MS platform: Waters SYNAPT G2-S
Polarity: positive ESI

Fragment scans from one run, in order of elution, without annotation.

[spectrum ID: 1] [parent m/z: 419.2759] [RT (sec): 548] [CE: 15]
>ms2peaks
  163.1504; 10
  216.8408; 6
  224.0309; 12
  259.1484; 6
  293.1342; 7
  295.3586; 6
  325.2864; 6
  339.1558; 6
  365.1024; 6
  419.2773; 100

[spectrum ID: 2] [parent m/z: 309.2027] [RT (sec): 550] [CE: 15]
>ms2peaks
  133.1338; 92
  223.2792; 82
  233.0614; 83
  241.2311; 74
  244.9178; 79
  247.1255; 64
  250.9051; 98
  267.9273; 67
  276.3128; 67
  306.9098; 100

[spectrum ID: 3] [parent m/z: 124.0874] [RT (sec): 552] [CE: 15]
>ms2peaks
  124.0866; 100

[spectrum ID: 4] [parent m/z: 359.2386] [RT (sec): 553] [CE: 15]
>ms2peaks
  105.0341; 7
  108.0754; 17
  162.0815; 11
  186.0824; 6
  255.1565; 7
  300.7096; 6
  301.1385; 15
  313.1936; 14
  314.3471; 11
  359.2414; 100

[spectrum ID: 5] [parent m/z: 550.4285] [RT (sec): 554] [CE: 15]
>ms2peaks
  169.0864; 100
  202.0100; 69
  319.0932; 74
  342.0273; 76
  357.2896; 90
  360.7941; 100
  362.1006; 83
  400.3181; 71
  416.1716; 71
  449.2360; 71

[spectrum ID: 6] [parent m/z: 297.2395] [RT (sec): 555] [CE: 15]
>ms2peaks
  134.1409; 31
  177.9481; 43
  189.1927; 35
  197.1152; 43
  198.0536; 38
  214.1609; 35
  219.9357; 39
  227.9029; 37
  242.8528; 39
  297.2420; 100

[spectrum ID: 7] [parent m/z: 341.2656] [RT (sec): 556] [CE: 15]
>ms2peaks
  116.0702; 3
  143.0854; 3
  144.8440; 5
  285.1772; 3
  301.0833; 5
  303.1899; 3
  326.0000; 4
  328.1985; 4
  338.4196; 4
  341.2661; 100

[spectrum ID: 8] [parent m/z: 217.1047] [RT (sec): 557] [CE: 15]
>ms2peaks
  100.9588; 83
  128.0591; 43
  129.0647; 41
  143.0727; 70
  147.0565; 100
  148.0739; 59
  150.1066; 54
  174.1291; 61
  186.1250; 91
  217.1041; 41

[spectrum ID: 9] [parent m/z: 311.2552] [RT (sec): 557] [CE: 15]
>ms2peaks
  169.1021; 35
  174.1039; 39
  213.0748; 33
  214.1333; 44
  220.0678; 42
  228.1350; 44
  253.1136; 51
  268.1813; 42
  311.2516; 82
  311.2584; 100

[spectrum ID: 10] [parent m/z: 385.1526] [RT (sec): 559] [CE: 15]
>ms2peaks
  120.0829; 33
  144.1007; 41
  221.9681; 55
  269.2503; 39
  273.0257; 100
  292.8214; 38
  326.3432; 32
  334.9027; 38
  340.3219; 47
  376.3641; 42

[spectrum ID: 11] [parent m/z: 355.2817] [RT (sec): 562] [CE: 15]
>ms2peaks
  153.0712; 8
  171.1487; 11
  217.0821; 4
  293.1693; 7
  297.0670; 4
  317.1759; 4
  325.9801; 4
  350.2157; 4
  355.2812; 100

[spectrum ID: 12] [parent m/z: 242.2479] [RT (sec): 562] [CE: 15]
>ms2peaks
  105.0476; 39
  107.0619; 32
  158.0448; 37
  158.0935; 52
  184.0489; 72
  184.0968; 61
  185.0704; 34
  213.1641; 100
  214.1287; 41
  215.0936; 41

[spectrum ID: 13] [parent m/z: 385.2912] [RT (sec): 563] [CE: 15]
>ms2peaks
  111.1449; 9
  122.8818; 9
  259.0989; 9
  303.6866; 7
  324.9995; 7
  340.7466; 11
  341.1629; 7
  366.7449; 10
  368.1239; 9
  385.2908; 100

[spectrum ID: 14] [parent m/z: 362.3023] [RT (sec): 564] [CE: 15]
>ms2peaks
  120.0313; 22
  176.1075; 19
  187.0977; 14
  223.0895; 15
  236.0688; 16
  250.2719; 14
  310.0733; 22
  324.2962; 24
  338.7211; 14
  362.2976; 100

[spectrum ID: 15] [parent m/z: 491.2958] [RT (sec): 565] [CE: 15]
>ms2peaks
  224.0292; 15
  238.8868; 17
  280.9653; 11
  358.2304; 16
  375.9300; 12
  420.0632; 23
  451.2288; 14
  469.8765; 16
  473.4374; 14
  491.2941; 100

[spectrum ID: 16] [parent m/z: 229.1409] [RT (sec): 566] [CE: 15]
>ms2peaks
  114.0340; 49
  127.0865; 61
  132.0810; 71
  142.0875; 53
  144.0822; 49
  149.0723; 69
  153.0691; 100
  162.1024; 65
  198.1275; 69
  200.9485; 55

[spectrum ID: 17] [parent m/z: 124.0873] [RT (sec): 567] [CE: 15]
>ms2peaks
  103.0585; 48
  106.1075; 52
  108.8740; 42
  111.9997; 45
  114.8539; 100
  115.9496; 62
  119.0342; 48
  119.0505; 45
  119.0958; 65
  124.0864; 38

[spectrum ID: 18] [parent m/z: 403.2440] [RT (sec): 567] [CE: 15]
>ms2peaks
  134.9835; 11
  175.8581; 6
  283.2633; 38
  284.2644; 7
  321.1371; 6
  331.1496; 10
  332.2445; 7
  337.0721; 8
  365.2126; 12
  403.2452; 100

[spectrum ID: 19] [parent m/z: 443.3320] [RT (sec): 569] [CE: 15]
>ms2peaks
  184.8938; 31
  187.0047; 17
  200.8632; 17
  274.7976; 16
  311.2975; 20
  327.2274; 31
  331.6604; 16
  411.2956; 29
  443.3269; 65
  443.3372; 100

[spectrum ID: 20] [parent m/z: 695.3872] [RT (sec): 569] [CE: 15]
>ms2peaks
  300.0606; 53
  359.0988; 64
  393.0841; 61
  463.7381; 100
  525.1804; 49
  529.2326; 59
  559.3324; 76
  603.8519; 49
  659.5840; 57
  664.9055; 56

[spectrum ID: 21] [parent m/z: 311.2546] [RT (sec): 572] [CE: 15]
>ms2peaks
  110.0056; 9
  135.0461; 13
  144.0770; 7
  151.8725; 9
  200.7859; 7
  211.2292; 8
  247.7794; 14
  273.1277; 8
  303.3564; 8
  311.2531; 100

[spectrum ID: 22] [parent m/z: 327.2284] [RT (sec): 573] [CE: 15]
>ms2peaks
  133.0779; 56
  186.2211; 100
  190.0532; 54
  194.0798; 72
  224.8621; 70
  225.1413; 56
  227.1264; 64
  249.2263; 62
  250.9957; 52
  271.2057; 96

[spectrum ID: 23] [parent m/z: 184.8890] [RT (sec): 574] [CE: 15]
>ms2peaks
  119.0563; 88
  128.1008; 88
  129.0684; 76
  141.0509; 68
  142.0685; 88
  146.0742; 100
  147.0801; 83
  147.0892; 88
  171.0742; 84
  171.1020; 92

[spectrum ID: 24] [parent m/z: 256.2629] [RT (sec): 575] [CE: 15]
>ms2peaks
  109.0737; 7
  114.0923; 10
  120.0378; 12
  137.8635; 7
  137.8984; 6
  145.0865; 7
  172.8661; 10
  204.9183; 9
  228.2338; 8
  256.2636; 100

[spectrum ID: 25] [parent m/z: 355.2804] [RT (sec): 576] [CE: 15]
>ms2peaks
  180.1005; 7
  187.1479; 6
  216.9948; 5
  218.8629; 5
  299.1861; 5
  311.2158; 8
  319.9885; 5
  320.3491; 7
  325.1281; 4
  355.2791; 100

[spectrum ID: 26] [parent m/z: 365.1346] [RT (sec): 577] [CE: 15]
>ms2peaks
  131.0844; 46
  145.0818; 48
  199.7672; 35
  211.9381; 40
  284.2897; 38
  299.2757; 100
  323.1886; 48
  327.2278; 38
  349.2220; 38
  365.1324; 79

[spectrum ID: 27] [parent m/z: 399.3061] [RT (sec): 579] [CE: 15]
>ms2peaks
  123.8312; 2
  184.8882; 2
  186.8000; 2
  219.9165; 2
  255.8289; 2
  261.0880; 2
  283.2648; 4
  334.2065; 2
  347.9368; 2
  399.3059; 100

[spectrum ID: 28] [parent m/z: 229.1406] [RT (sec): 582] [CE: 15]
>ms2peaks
  144.0812; 69
  159.0422; 98
  161.0834; 92
  161.1079; 56
  170.0963; 100
  174.1301; 50
  187.0972; 54
  189.1169; 52
  198.0780; 42
  229.1414; 83

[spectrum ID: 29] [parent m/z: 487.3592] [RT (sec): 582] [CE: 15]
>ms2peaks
  139.9137; 24
  184.8862; 71
  200.8631; 41
  221.0845; 25
  228.0193; 28
  284.8146; 32
  287.3566; 25
  315.1890; 32
  459.1896; 27
  487.3608; 100

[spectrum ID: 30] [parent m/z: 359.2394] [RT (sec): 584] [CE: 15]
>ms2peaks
  119.0838; 6
  195.9493; 6
  197.0920; 6
  202.9802; 6
  223.9177; 3
  234.9075; 4
  318.1175; 7
  328.7083; 7
  354.8501; 4
  359.2380; 100

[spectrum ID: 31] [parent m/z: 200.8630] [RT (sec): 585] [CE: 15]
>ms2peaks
  145.0806; 31
  145.0885; 45
  146.0748; 52
  149.1032; 40
  158.1275; 26
  161.0825; 33
  161.0956; 34
  174.0952; 100
  178.0738; 26
  186.0926; 34

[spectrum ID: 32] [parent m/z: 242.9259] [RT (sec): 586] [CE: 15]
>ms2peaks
  124.0870; 79
  136.0875; 100
  150.0663; 100
  152.0234; 74
  156.0850; 74
  158.0827; 77
  185.1160; 67
  201.1254; 67
  214.0453; 79
  234.1912; 72

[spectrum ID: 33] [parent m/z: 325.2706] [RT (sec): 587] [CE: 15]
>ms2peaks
  121.1546; 9
  139.1850; 10
  139.8291; 8
  143.9100; 7
  180.2322; 8
  187.0337; 7
  199.9230; 9
  290.1717; 8
  293.8526; 8
  325.2699; 100

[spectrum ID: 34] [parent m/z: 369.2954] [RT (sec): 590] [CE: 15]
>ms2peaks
  200.8625; 20
  234.1219; 9
  243.0726; 16
  267.1028; 14
  301.0684; 19
  312.0535; 13
  326.9653; 10
  327.0779; 10
  337.0902; 10
  369.2953; 100

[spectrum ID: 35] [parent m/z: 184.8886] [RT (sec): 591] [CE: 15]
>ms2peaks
  144.1046; 100
  156.0795; 40
  168.0822; 49
  172.1002; 49

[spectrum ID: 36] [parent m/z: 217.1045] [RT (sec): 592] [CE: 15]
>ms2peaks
  106.0678; 47
  120.0802; 55
  128.0590; 26
  131.0827; 38
  135.0906; 33
  146.1015; 44
  159.0953; 31
  162.1021; 28
  201.1132; 28
  217.1039; 100

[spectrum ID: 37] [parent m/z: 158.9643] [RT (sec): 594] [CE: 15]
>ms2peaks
  116.0441; 48
  116.0489; 82
  117.0563; 83
  117.0712; 60
  130.0651; 62
  130.0875; 79
  144.0795; 100

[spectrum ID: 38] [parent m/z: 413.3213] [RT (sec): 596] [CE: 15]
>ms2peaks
  112.0540; 1
  126.9731; 1
  132.1006; 1
  283.0776; 1
  288.3163; 1
  354.8132; 1
  360.4117; 1
  371.1694; 1
  374.2511; 1
  413.3230; 100

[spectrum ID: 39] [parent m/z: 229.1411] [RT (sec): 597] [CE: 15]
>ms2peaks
  117.0597; 34
  131.0484; 28
  133.0984; 28
  147.0679; 37
  148.0886; 30
  167.0715; 100
  185.1086; 44
  189.1145; 42
  201.0477; 27
  203.1534; 28

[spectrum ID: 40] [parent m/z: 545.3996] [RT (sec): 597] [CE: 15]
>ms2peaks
  217.0794; 68
  281.2953; 50
  289.0967; 94
  296.3318; 64
  296.9341; 40
  319.0980; 63
  469.3918; 31
  499.3692; 52
  522.0121; 34
  545.3983; 100

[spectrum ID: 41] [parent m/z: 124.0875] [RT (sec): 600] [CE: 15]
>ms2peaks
  103.9238; 52
  104.9110; 58
  112.9269; 50
  117.0891; 100
  119.0653; 81

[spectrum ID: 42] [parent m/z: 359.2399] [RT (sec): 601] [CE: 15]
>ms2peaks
  129.0705; 4
  238.0670; 5
  240.2714; 4
  248.8254; 8
  253.1671; 4
  291.9997; 5
  305.8920; 6
  340.3491; 4
  345.7086; 5
  359.2405; 100

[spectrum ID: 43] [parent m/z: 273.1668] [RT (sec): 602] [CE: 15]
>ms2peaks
  115.0536; 30
  138.1277; 13
  162.0939; 16
  166.0686; 18
  176.0494; 17
  182.0984; 13
  187.1213; 15
  230.1399; 13
  259.0963; 15
  273.1649; 100

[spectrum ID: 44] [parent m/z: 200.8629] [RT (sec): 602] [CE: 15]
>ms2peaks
  131.0723; 39
  133.0737; 38
  134.0972; 57
  159.0945; 61
  161.1067; 64
  162.1032; 100
  165.9819; 66
  171.1058; 77
  174.0912; 52
  184.1126; 46

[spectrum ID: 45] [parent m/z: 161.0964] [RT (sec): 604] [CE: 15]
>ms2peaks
  117.0606; 54
  120.0805; 56
  134.0975; 49
  146.0728; 46
  146.0844; 46
  147.0801; 100
  147.0912; 76
  148.0866; 62
  150.0268; 84
  150.1217; 65

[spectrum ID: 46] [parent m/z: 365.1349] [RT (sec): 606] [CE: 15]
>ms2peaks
  184.8915; 63
  189.0634; 59
  201.1592; 37
  267.0995; 37
  297.2976; 71
  318.0468; 100
  349.0642; 41
  349.2104; 39
  353.3555; 47
  365.1399; 86

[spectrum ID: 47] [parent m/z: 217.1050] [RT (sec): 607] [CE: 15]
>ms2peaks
  100.1119; 64
  111.1402; 100
  133.0663; 70
  134.0462; 66
  136.1123; 77
  161.1876; 64
  168.0799; 61
  172.1251; 100
  176.1474; 62
  189.1010; 62

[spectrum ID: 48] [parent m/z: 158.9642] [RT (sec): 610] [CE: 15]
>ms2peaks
  115.0547; 47
  118.0657; 50
  121.0762; 55
  122.0715; 95
  145.0776; 66
  148.0998; 100
  157.0896; 87

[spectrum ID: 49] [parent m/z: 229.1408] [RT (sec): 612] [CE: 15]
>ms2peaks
  111.9285; 100
  144.8829; 77
  148.0854; 58
  156.0553; 76
  156.9934; 56
  158.1006; 56
  166.1968; 64
  171.0900; 65
  203.9750; 65
  229.1427; 58

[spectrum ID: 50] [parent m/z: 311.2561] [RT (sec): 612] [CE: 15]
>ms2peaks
  107.0740; 42
  123.9038; 88
  160.0729; 50
  161.2093; 100
  174.9578; 50
  175.7944; 46
  181.1105; 59
  186.1105; 62
  262.8274; 90
  311.2521; 61

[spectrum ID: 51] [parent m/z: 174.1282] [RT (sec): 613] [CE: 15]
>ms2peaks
  107.0498; 82
  108.0801; 87
  121.0620; 58
  130.0676; 68
  135.1042; 100
  139.0348; 63
  147.0528; 87
  158.0763; 79
  159.1030; 66
  160.1066; 100

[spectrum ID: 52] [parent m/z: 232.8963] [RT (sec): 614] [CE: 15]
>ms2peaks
  118.0648; 39
  124.0859; 37
  130.9369; 98
  134.0596; 78
  147.0935; 65
  159.1043; 100
  164.0776; 55
  185.0887; 47
  202.0503; 39
  202.0814; 41

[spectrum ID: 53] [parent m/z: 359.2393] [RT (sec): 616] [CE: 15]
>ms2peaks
  112.0797; 5
  115.0546; 4
  195.0869; 5
  218.8405; 4
  304.0066; 4
  306.7474; 6
  313.1983; 4
  352.0584; 4
  352.8428; 5
  359.2387; 100

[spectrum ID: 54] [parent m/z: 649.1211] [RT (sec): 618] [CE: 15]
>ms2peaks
  106.9507; 100
  176.9483; 33
  192.9091; 33
  242.9295; 38
  251.0097; 30
  311.1237; 70
  343.0714; 29
  363.6552; 49
  378.1331; 35
  584.3938; 45

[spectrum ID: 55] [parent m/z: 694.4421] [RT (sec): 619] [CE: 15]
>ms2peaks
  112.8988; 70
  158.9612; 74
  182.8970; 67
  311.2935; 93
  350.9110; 95
  368.9998; 72
  408.7492; 79
  425.8811; 84
  438.3959; 100
  537.2117; 79

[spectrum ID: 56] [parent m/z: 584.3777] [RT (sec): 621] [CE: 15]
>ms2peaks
  101.0626; 11
  154.9566; 23
  158.9630; 14
  300.9043; 10
  327.9446; 11
  489.6784; 14
  491.2125; 11
  516.0896; 11
  538.4103; 14
  584.3816; 100

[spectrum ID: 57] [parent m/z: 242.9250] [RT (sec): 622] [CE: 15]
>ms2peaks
  124.0878; 55
  128.0220; 31
  158.0944; 74
  162.1001; 32
  173.1095; 37
  177.1106; 42
  182.0852; 39
  185.1182; 44
  210.1001; 35
  226.1588; 100

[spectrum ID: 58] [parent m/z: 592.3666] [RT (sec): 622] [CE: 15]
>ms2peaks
  158.9661; 59
  185.1088; 59
  185.8860; 55
  185.8909; 58
  244.2468; 91
  252.8782; 81
  396.7048; 100
  459.0624; 59
  537.2512; 66
  563.9243; 100

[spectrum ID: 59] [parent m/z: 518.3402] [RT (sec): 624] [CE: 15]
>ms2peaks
  200.8625; 42
  202.8587; 44
  237.0796; 25
  238.1222; 49
  256.7394; 34
  340.0413; 27
  342.8316; 27
  404.9364; 28
  474.9782; 40
  518.3342; 100

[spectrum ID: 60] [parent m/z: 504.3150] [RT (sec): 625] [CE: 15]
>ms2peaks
  234.9884; 42
  242.0767; 36
  255.0585; 100
  341.2963; 35
  369.9767; 44
  400.1512; 33
  432.2692; 42
  437.0633; 45
  493.3027; 36
  501.5302; 44

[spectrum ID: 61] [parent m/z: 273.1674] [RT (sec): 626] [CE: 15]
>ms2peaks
  109.0758; 21
  114.1174; 29
  128.0491; 28
  132.0792; 22
  143.0778; 16
  149.1121; 18
  186.0935; 22
  194.0992; 22
  232.1330; 18
  273.1669; 100

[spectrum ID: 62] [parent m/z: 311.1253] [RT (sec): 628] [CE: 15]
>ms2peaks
  106.9617; 65
  138.8889; 72
  142.0103; 49
  146.1551; 100
  163.8182; 48
  185.0968; 56
  218.8651; 59
  228.1848; 56
  270.2097; 63
  275.1600; 72

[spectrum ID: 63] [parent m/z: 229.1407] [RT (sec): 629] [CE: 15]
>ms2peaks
  109.0770; 53
  120.0565; 65
  147.0697; 92
  162.1035; 49
  172.0774; 49
  174.1179; 54
  174.1262; 54
  181.0888; 47
  206.0493; 57
  212.0993; 100

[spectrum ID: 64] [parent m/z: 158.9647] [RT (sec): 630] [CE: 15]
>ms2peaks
  100.1163; 49
  102.0901; 43
  116.0484; 100
  119.0603; 57
  121.0792; 29
  122.0739; 27
  143.0727; 61
  144.0822; 47
  146.0696; 27
  151.8220; 53

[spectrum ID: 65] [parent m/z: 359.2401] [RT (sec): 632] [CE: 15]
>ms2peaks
  117.0573; 7
  119.0858; 4
  177.1283; 4
  242.1073; 7
  246.1435; 7
  268.3008; 3
  315.1426; 7
  325.2664; 5
  345.9515; 5
  359.2390; 100

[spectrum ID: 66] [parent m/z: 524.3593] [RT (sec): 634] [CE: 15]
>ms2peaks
  153.0258; 20
  184.8913; 35
  239.1540; 28
  260.1616; 54
  263.1601; 17
  332.1647; 24
  372.1570; 45
  391.1021; 20
  478.1606; 18
  524.3584; 100

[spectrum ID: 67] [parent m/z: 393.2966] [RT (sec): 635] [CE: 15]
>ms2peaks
  100.9714; 4
  112.1095; 4
  132.9867; 4
  173.0758; 5
  193.1359; 5
  259.1463; 4
  293.7156; 4
  368.3272; 5
  378.0775; 4
  393.2973; 100

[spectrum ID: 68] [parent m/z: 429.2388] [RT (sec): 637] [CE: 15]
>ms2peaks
  158.9634; 82
  165.0108; 33
  311.2825; 53
  311.2933; 100
  312.2966; 54
  326.2314; 26
  344.7524; 25
  362.7632; 49
  381.8525; 34
  393.1938; 28

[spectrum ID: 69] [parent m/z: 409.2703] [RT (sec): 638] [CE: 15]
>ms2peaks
  201.1267; 58
  208.1187; 100
  209.0150; 69
  259.1093; 100
  301.1440; 69
  315.2233; 85
  343.1611; 81
  344.1319; 77
  377.1258; 69

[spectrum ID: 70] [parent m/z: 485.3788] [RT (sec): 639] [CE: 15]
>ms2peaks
  124.0861; 57
  128.9559; 100
  199.1492; 57
  200.8672; 63
  214.0050; 41
  216.9237; 71
  285.8071; 47
  389.2191; 73
  417.0481; 41
  485.3742; 67

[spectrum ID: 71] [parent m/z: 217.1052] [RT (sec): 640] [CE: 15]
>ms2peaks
  119.0875; 30
  121.0667; 36
  144.0799; 50
  149.8362; 31
  166.8895; 31
  173.1074; 37
  176.0608; 36
  177.8693; 36
  195.0211; 35
  217.1044; 100

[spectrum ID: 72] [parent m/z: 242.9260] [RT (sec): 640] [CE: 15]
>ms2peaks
  124.0860; 98
  124.0919; 100
  134.0967; 78
  141.0085; 67
  158.0997; 69
  159.0891; 76
  160.0968; 67
  189.1114; 78
  203.1139; 87
  226.0830; 78

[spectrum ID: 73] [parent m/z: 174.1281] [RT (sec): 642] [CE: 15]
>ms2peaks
  119.0504; 45
  119.0609; 43
  120.0666; 75
  130.0603; 41
  133.0849; 48
  136.0883; 45
  142.0496; 100
  147.0696; 48
  157.1022; 72
  160.0859; 46

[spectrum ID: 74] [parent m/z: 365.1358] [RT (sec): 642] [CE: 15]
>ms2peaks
  117.0729; 57
  120.0828; 54
  133.0429; 48
  146.0325; 74
  184.8886; 63
  258.1035; 69
  301.0991; 54
  309.1337; 54
  323.1769; 94
  365.1389; 100

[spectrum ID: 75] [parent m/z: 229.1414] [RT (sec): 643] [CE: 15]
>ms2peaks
  104.0476; 44
  106.0679; 63
  107.1365; 53
  132.9782; 66
  140.0726; 44
  157.0886; 97
  158.0926; 59
  172.9794; 57
  186.1002; 78
  229.1410; 100

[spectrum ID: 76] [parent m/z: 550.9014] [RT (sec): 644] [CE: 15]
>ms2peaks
  161.0205; 94
  184.0853; 94
  278.0676; 75
  298.3497; 79
  329.2305; 83
  350.3455; 81
  400.2443; 100
  447.2331; 69
  502.3038; 100
  520.4653; 92

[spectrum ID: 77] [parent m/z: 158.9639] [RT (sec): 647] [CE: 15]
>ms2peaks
  115.0529; 93
  118.0669; 78
  121.0763; 25
  140.0524; 28
  142.0666; 68
  147.0759; 100

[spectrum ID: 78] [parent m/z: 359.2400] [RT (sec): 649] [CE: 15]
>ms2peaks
  118.0858; 7
  228.8821; 8
  240.0070; 13
  244.0871; 6
  272.0233; 8
  274.0599; 9
  277.1718; 6
  294.2609; 14
  333.8714; 8
  359.2381; 100

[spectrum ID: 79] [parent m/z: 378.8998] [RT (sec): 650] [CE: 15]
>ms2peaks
  106.9510; 34
  145.0772; 100
  263.1632; 30
  271.2002; 47
  301.1851; 42
  307.1292; 34
  311.0786; 62
  323.1305; 38
  339.2600; 45
  361.1609; 36

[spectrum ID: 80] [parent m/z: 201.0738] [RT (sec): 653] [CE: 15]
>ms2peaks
  109.0781; 100
  114.0749; 66
  119.0598; 69
  144.0847; 59
  156.0589; 81
  169.0590; 72
  174.0688; 69
  174.0902; 56
  183.0574; 62
  184.0773; 72

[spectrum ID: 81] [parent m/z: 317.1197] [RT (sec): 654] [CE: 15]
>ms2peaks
  175.1134; 54
  184.8894; 66
  232.1957; 59
  258.1604; 47
  258.1937; 31
  261.1494; 54
  283.3152; 58
  290.1717; 34
  314.8005; 29
  317.1181; 100

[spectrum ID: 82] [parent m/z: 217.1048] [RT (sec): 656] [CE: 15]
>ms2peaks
  102.0599; 68
  117.9074; 61
  118.8911; 100
  131.1091; 77
  137.1075; 71
  143.0723; 62
  160.0900; 59
  163.8497; 62
  177.0757; 59
  184.9730; 61

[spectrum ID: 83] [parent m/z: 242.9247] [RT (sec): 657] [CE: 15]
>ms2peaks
  114.1505; 73
  120.0851; 49
  146.0952; 50
  161.0799; 44
  166.0522; 56
  171.9987; 100
  181.1513; 50
  183.0893; 54
  211.0559; 42
  214.1180; 87

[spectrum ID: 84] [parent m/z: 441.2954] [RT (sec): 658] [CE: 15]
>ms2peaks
  140.0681; 12
  238.0469; 8
  278.1339; 7
  278.9196; 9
  315.1500; 7
  342.8195; 11
  384.9494; 8
  400.9822; 16
  432.5234; 7
  441.2944; 100

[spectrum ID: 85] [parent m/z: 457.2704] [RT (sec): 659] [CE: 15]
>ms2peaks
  121.1027; 51
  147.1153; 100
  193.7825; 34
  244.8923; 62
  256.0576; 47
  283.2665; 43
  342.9046; 49
  355.2104; 40
  441.3900; 77
  457.2657; 51

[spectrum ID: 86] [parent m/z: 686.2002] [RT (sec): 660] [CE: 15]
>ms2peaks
  221.0822; 40
  222.0875; 45
  267.0006; 37
  267.9978; 46
  341.0166; 100
  342.0163; 87
  343.0130; 84
  355.0701; 41
  429.0850; 41
  430.0897; 45

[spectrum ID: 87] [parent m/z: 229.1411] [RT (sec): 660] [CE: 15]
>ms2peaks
  132.0665; 41
  155.8283; 44
  157.0748; 53
  174.1031; 62
  175.0994; 100
  186.0871; 36
  189.1204; 65
  202.1061; 58
  214.1009; 50
  229.1424; 75

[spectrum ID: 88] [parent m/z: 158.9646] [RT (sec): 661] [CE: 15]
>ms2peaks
  119.0732; 41
  121.0800; 40
  143.0753; 100
  145.0797; 25
  146.0852; 28
  157.0912; 32

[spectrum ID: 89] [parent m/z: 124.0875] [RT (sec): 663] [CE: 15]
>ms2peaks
  101.9107; 57
  103.1144; 61
  108.1145; 31
  111.9302; 62
  114.1211; 39
  117.8919; 37
  118.9793; 31
  120.0025; 33
  124.0868; 100

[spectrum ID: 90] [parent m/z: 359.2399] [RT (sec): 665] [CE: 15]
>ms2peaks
  119.0865; 3
  142.9531; 5
  224.0298; 3
  232.0931; 4
  268.3018; 9
  289.1407; 6
  313.2028; 9
  315.1809; 7
  347.1465; 5
  359.2407; 100

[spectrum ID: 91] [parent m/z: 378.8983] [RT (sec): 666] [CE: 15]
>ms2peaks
  171.0603; 94
  171.0651; 100
  185.8883; 69
  201.0388; 61
  254.1400; 85
  299.1826; 92
  311.1236; 98
  325.9908; 62

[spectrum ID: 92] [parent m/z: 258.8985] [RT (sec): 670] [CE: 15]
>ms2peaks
  105.0714; 82
  133.0780; 56
  148.1101; 87
  157.0892; 51
  158.0732; 62
  175.1060; 64
  176.1160; 62
  189.0999; 59
  192.1742; 100
  221.1579; 90

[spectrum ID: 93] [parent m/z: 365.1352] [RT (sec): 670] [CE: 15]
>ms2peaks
  224.0901; 49
  267.1521; 46
  297.9213; 100
  309.1031; 44
  310.1461; 49
  319.3889; 71
  326.2836; 80
  327.2295; 41
  354.0950; 73
  365.1321; 49

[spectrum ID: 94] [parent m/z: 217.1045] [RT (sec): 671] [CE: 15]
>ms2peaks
  100.0900; 74
  133.1656; 96
  136.1156; 60
  147.0977; 76
  150.0242; 76
  151.8600; 62
  156.9113; 94
  164.0306; 78
  179.1188; 100
  186.9453; 62

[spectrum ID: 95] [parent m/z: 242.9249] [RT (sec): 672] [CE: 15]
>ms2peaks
  116.0622; 50
  132.0813; 64
  133.0630; 100
  163.0972; 84
  170.0951; 100
  187.0941; 50
  188.1218; 50
  189.1534; 48
  228.1562; 48
  230.9034; 54

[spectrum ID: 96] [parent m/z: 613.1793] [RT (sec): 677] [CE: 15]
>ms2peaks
  223.0791; 49
  266.9978; 34
  267.0190; 31
  268.9962; 40
  281.0494; 47
  282.0544; 34
  283.0477; 35
  355.0657; 38
  356.0680; 50
  357.0636; 100

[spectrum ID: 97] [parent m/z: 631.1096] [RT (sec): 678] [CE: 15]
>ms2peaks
  122.9255; 38
  226.0024; 34
  226.9499; 30
  408.7201; 16
  409.0925; 24
  427.2086; 17
  481.4197; 15
  487.2394; 17
  504.3667; 17
  631.1124; 100

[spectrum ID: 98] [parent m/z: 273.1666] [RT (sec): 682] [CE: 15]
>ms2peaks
  119.0860; 21
  135.0925; 17
  151.0988; 16
  164.0838; 15
  169.1700; 16
  173.0861; 17
  174.0567; 16
  185.0136; 20
  230.1038; 18
  273.1698; 100

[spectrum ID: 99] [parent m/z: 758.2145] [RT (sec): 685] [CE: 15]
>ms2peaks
  147.0661; 52
  221.0831; 20
  223.0831; 13
  266.9990; 19
  281.0503; 100
  324.9879; 11
  341.0178; 30
  342.0222; 19
  503.1084; 17
  632.2289; 10

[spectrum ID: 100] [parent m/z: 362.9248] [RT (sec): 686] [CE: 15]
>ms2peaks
  104.0486; 77
  112.8924; 57
  162.9995; 48
  239.0967; 91
  250.0641; 45
  261.2785; 39
  290.2124; 68
  292.2431; 98
  301.1167; 100
  311.0805; 43
